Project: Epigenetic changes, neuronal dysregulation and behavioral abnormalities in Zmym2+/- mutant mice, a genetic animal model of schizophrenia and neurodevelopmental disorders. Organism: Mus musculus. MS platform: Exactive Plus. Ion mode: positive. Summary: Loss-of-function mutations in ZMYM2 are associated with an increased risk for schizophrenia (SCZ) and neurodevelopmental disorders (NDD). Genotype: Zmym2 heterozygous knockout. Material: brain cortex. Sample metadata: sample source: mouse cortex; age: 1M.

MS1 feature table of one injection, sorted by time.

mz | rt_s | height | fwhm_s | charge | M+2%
731.606 | 564 | 2.0e5 | 2 | - | -
591.496 | 564 | 1.4e5 | 3 | - | -
579.583 | 564 | 2.8e5 | 4 | 1 | -
404.237 | 564 | 2.0e5 | 296 | - | -
600.520 | 564 | 1.6e5 | 6 | - | -
730.618 | 565 | 2.9e5 | 8 | - | -
826.076 | 565 | 2.3e5 | 2 | - | -
655.566 | 565 | 2.3e5 | 2 | - | -
826.677 | 565 | 2.2e5 | 3 | - | -
812.543 | 565 | 2.2e5 | 3 | - | -
793.557 | 565 | 2.2e5 | 5 | - | -
236.066 | 565 | 2.2e5 | 2 | - | -
531.478 | 565 | 1.8e5 | 3 | - | -
288.282 | 565 | 1.7e5 | 2 | - | -
748.527 | 565 | 9.1e4 | 2 | - | -
830.649 | 565 | 6.9e5 | 5 | 1 | -
807.597 | 565 | 6.7e5 | 3 | - | -
644.562 | 565 | 2.6e5 | 2 | 1 | -
806.569 | 565 | 2.3e5 | 4 | - | -
359.316 | 565 | 2.0e5 | 66 | - | -
716.603 | 565 | 1.7e5 | 6 | - | -
343.212 | 565 | 1.5e5 | 2 | - | -
832.584 | 565 | 1.4e5 | 5 | - | -
869.561 | 565 | 1.4e5 | 2 | - | -
299.259 | 565 | 1.1e5 | 2 | - | -
731.575 | 565 | 1.0e5 | 2 | - | -
226.217 | 565 | 8.4e4 | 26 | - | -
834.536 | 565 | 1.7e5 | 3 | - | -
632.539 | 565 | 1.7e5 | 2 | - | -
476.419 | 565 | 1.6e5 | 3 | - | -
457.272 | 565 | 1.0e5 | 3 | - | -
614.538 | 565 | 8.9e4 | 2 | - | -
834.643 | 565 | 3.7e5 | 3 | 1 | -
595.531 | 565 | 2.4e5 | 3 | - | -
803.642 | 565 | 2.2e5 | 4 | - | -
419.353 | 565 | 1.7e5 | 13 | - | -
329.160 | 565 | 1.5e5 | 9 | - | -
314.278 | 565 | 1.4e5 | 6 | - | -
652.635 | 565 | 1.4e5 | 2 | - | -
627.536 | 565 | 1.4e5 | 2 | - | -
726.588 | 565 | 1.3e5 | 4 | - | -
794.651 | 565 | 8.6e4 | 1 | - | -
300.290 | 565 | 7.4e4 | 2 | - | -
822.538 | 566 | 1.4e5 | 5 | - | -
554.463 | 566 | 1.4e5 | 11 | - | -
587.546 | 566 | 1.3e5 | 6 | - | -
686.440 | 566 | 1.3e5 | 3 | - | -
228.196 | 566 | 1.1e5 | 293 | - | -
852.587 | 566 | 1.0e5 | 3 | - | -
716.560 | 566 | 5.2e5 | 3 | 1 | -
633.486 | 566 | 4.9e5 | 3 | 1 | 13
878.586 | 566 | 4.8e5 | 8 | 1 | -
577.519 | 566 | 4.3e5 | 4 | 1 | -
339.290 | 566 | 3.4e5 | 3 | 1 | -
827.661 | 566 | 3.3e5 | 3 | 1 | -
921.594 | 566 | 2.3e5 | 3 | - | -
544.495 | 566 | 2.2e5 | 5 | - | -
736.577 | 566 | 2.0e5 | 6 | - | -
820.523 | 566 | 1.5e5 | 3 | - | -
858.526 | 566 | 1.3e5 | 10 | - | -
851.679 | 566 | 1.2e5 | 2 | - | -
606.553 | 566 | 1.0e5 | 2 | - | -
551.505 | 566 | 1.0e5 | 4 | - | -
355.285 | 566 | 9.5e4 | 5 | - | -
666.464 | 566 | 9.2e4 | 1 | - | -
601.522 | 566 | 8.7e4 | 4 | - | -
484.437 | 566 | 8.4e4 | 1 | - | -
717.608 | 566 | 8.3e4 | 3 | - | -
714.589 | 566 | 1.9e5 | 6 | 1 | -
824.108 | 566 | 1.5e5 | 2 | - | -
721.558 | 566 | 1.3e5 | 5 | - | -
760.619 | 566 | 1.3e5 | 3 | - | -
828.695 | 566 | 1.2e5 | 2 | - | -
582.474 | 566 | 1.1e5 | 37 | - | -
758.608 | 566 | 1.0e5 | 3 | - | -
724.611 | 566 | 9.8e4 | 2 | - | -
278.233 | 566 | 9.2e4 | 20 | - | -
357.301 | 566 | 9.2e4 | 21 | - | -
540.427 | 566 | 8.6e4 | 30 | - | -
528.500 | 566 | 8.4e4 | 7 | - | -
653.583 | 566 | 8.2e4 | 2 | - | -
381.337 | 566 | 7.3e4 | 3 | - | -
284.332 | 566 | 7.1e4 | 4 | - | -
761.654 | 567 | 6.8e5 | 3 | 1 | -
866.592 | 567 | 2.1e5 | 4 | 1 | -
738.543 | 567 | 1.2e5 | 2 | - | -
722.511 | 567 | 9.7e4 | 14 | - | -
833.588 | 567 | 8.7e4 | 2 | - | -
766.576 | 567 | 4.4e5 | 3 | 1 | -
796.665 | 567 | 2.5e5 | 5 | - | -
821.590 | 567 | 1.4e5 | 3 | - | -
368.426 | 567 | 1.3e5 | 4 | - | -
623.503 | 567 | 8.4e4 | 3 | - | -
448.351 | 567 | 8.1e4 | 3 | - | -
719.545 | 567 | 7.7e4 | 2 | - | -
639.613 | 567 | 1.9e5 | 4 | - | -
526.448 | 567 | 1.5e5 | 2 | - | -
327.079 | 567 | 1.2e5 | 7 | - | -
698.594 | 567 | 1.1e5 | 6 | - | -
885.618 | 567 | 1.0e5 | 5 | - | -
